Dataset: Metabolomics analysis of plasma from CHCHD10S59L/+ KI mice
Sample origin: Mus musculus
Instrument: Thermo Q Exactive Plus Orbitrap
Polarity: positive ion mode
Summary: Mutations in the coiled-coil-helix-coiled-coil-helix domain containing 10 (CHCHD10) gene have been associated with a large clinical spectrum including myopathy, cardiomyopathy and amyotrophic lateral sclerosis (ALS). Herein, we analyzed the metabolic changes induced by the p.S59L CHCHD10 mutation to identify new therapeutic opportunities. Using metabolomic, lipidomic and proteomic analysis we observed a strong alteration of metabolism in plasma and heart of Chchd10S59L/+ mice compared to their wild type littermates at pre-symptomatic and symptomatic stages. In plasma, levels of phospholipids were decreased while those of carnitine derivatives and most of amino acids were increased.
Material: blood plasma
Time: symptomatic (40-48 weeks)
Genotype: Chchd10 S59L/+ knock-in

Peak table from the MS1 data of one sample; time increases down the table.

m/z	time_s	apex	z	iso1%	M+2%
242.150	327	3.0e5	1	13	-
147.090	327	2.4e5	-	-	-
211.119	328	2.1e5	-	-	-
104.071	329	3.3e5	-	-	-
305.135	329	1.8e5	-	-	-
264.099	329	5.2e5	1	15	-
364.123	329	3.2e5	-	-	-
514.350	329	1.8e5	1	35	-
124.087	330	4.5e5	-	-	-
136.112	331	4.9e5	-	-	-
143.082	332	5.0e5	1	6	-
144.983	332	3.2e5	-	-	-
189.087	332	2.9e5	-	-	-
203.103	332	2.8e5	-	-	-
155.045	332	2.3e5	-	-	-
99.056	332	2.2e5	-	-	-
173.093	332	4.2e5	-	-	-
231.098	332	2.1e5	-	-	-
157.098	332	2.1e5	-	-	-
127.087	332	1.9e5	-	-	-
134.118	333	4.0e5	-	-	-
659.484	333	2.4e5	1	36	-
73.029	334	2.2e5	-	-	-
120.102	334	3.9e5	-	-	-
659.986	334	1.8e5	-	-	-
116.108	335	3.2e5	-	-	-
74.061	335	5.6e5	-	-	-
154.061	335	3.5e5	1	10	-
192.123	335	4.3e5	1	8	-
448.292	335	2.3e5	-	-	-
116.108	336	3.0e5	-	-	-
242.114	336	2.3e5	-	-	-
132.114	336	3.0e5	-	-	-
160.108	336	6.6e5	1	9	-
124.087	336	4.4e5	-	-	-
494.813	337	2.1e5	1	16	-
73.029	337	2.0e5	-	-	-
143.082	338	5.4e5	-	-	-
111.056	338	4.8e5	-	-	-
173.093	338	4.2e5	-	-	-
113.071	338	3.8e5	-	-	-
125.071	338	3.5e5	-	-	-
189.087	338	3.0e5	-	-	-
171.077	338	2.8e5	-	-	-
203.103	338	2.7e5	-	-	-
159.077	338	2.3e5	-	-	-
192.160	338	1.9e5	-	-	-
344.281	338	1.6e6	1	22	3
342.265	338	7.6e5	-	-	-
86.097	339	3.1e5	-	-	-
160.134	339	2.6e5	-	-	-
172.097	339	4.5e5	-	-	-
74.061	341	1.1e6	1	4	-
124.087	341	4.9e5	-	-	-
127.051	341	4.2e5	-	-	-
328.249	341	2.8e5	1	24	-
73.029	341	2.1e5	-	-	-
342.140	342	1.2e6	1	12	-
60.045	342	4.0e5	-	-	-
364.123	342	2.8e5	-	-	-
458.349	342	2.1e5	-	-	-
348.149	342	2.0e5	-	-	-
216.160	343	2.8e5	-	-	-
142.087	343	4.0e5	-	-	-
102.092	343	4.9e5	1	9	-
170.093	344	1.8e5	-	-	-
115.124	344	3.5e5	-	-	-
84.082	344	2.0e5	-	-	-
81.046	345	3.3e5	-	-	-
99.056	345	1.8e5	-	-	-
142.087	346	4.9e5	1	11	-
534.240	346	4.4e5	1	28	-
174.124	347	7.4e5	1	7	-
172.120	348	3.0e5	-	-	-
382.260	349	3.1e5	1	22	-
681.497	350	5.7e5	2	74	-
74.061	350	5.1e5	-	-	-
112.076	351	7.7e5	-	-	-
126.022	351	7.2e5	-	-	-
131.090	351	6.5e5	-	-	-
348.149	351	6.4e5	-	-	-
305.135	351	4.6e5	-	-	-
173.093	351	4.6e5	-	-	-
180.087	351	4.5e5	-	-	-
189.087	351	3.0e5	-	-	-
339.141	351	2.5e5	-	-	-
321.130	351	2.1e5	-	-	-
319.151	351	1.8e5	-	-	-
132.066	352	2.7e5	-	-	-
608.387	352	2.9e5	1	33	-
456.333	352	1.5e6	1	25	4
124.087	352	5.1e5	-	-	-
328.249	352	2.5e5	1	22	-
72.082	352	1.2e6	-	-	-
149.101	352	8.5e5	-	-	-
143.073	353	3.0e5	-	-	-
73.029	353	2.1e5	-	-	-
100.113	353	3.0e5	-	-	-
115.054	353	3.6e5	-	-	-
149.024	353	3.7e5	-	-	-
